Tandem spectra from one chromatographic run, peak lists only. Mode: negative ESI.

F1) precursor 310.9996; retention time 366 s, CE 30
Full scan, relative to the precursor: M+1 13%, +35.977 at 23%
[(128.0096,56), (156.0046,100), (157.0053,35), (272.0745,35)]

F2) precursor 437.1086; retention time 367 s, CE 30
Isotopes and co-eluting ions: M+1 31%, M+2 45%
[(152.9963,4), (181.2202,3), (269.0346,100), (270.0355,10), (401.1330,5), (422.1761,4)]

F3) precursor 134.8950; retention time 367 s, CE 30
[(134.0478,1), (134.8664,4), (134.8951,100), (134.9167,1), (134.9221,1), (134.9397,1)]

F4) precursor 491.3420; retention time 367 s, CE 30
[(433.2647,100), (434.2683,14)]

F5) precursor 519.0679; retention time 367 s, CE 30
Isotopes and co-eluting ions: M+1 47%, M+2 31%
[(110.0943,15), (116.9289,100), (134.8956,17), (169.7914,14), (255.2340,41), (322.0633,12), (341.0751,51), (347.0110,25), (348.0121,20), (349.0114,53), (383.1226,37), (432.0805,49), (467.9579,13), (484.0518,18)]

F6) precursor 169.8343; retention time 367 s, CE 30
[(125.0247,25), (132.8682,28), (134.8658,100), (169.8349,32)]

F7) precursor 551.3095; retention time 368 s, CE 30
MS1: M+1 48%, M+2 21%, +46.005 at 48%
[(85.0077,2), (147.1037,2), (160.8693,3), (250.2995,2), (493.2301,13), (494.2270,3), (551.3099,100)]

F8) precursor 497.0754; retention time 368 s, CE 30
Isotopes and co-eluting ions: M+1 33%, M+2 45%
[(79.9577,17), (80.9657,6), (81.9534,3), (94.9815,4), (100.9344,3), (274.8821,6), (329.0035,3), (347.0120,3), (461.0991,100), (462.1001,15)]

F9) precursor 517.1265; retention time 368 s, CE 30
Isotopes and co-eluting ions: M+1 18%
[(114.1510,30), (347.0141,100), (348.0128,29), (349.0094,63), (433.3697,27), (447.9040,25)]

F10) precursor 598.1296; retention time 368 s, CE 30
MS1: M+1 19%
[(199.1113,23), (277.7648,22), (344.1501,25), (363.3063,26), (551.3093,100), (552.3092,44)]

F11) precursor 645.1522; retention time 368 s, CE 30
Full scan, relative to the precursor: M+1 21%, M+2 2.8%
[(116.9292,22), (152.9964,22), (255.2342,20), (379.0769,39), (399.0825,59), (409.2022,17), (419.0898,67), (439.0956,26), (459.1029,62), (479.1075,52), (511.1700,19), (512.1695,40), (513.1685,24), (627.5214,100)]

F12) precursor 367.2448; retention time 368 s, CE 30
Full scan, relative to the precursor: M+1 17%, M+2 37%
[(106.8514,84), (118.9789,100), (198.0989,81)]

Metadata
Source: Chryseobacterium timonianum
MS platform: Thermo Orbitrap Exploris 120
Study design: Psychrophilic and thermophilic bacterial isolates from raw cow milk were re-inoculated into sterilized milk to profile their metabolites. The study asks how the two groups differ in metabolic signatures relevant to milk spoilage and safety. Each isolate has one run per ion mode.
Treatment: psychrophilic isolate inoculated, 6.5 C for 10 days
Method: negative ion mode
Strain: isolate C5
Group: psychrophile
Material: sterilized milk culture
Dataset: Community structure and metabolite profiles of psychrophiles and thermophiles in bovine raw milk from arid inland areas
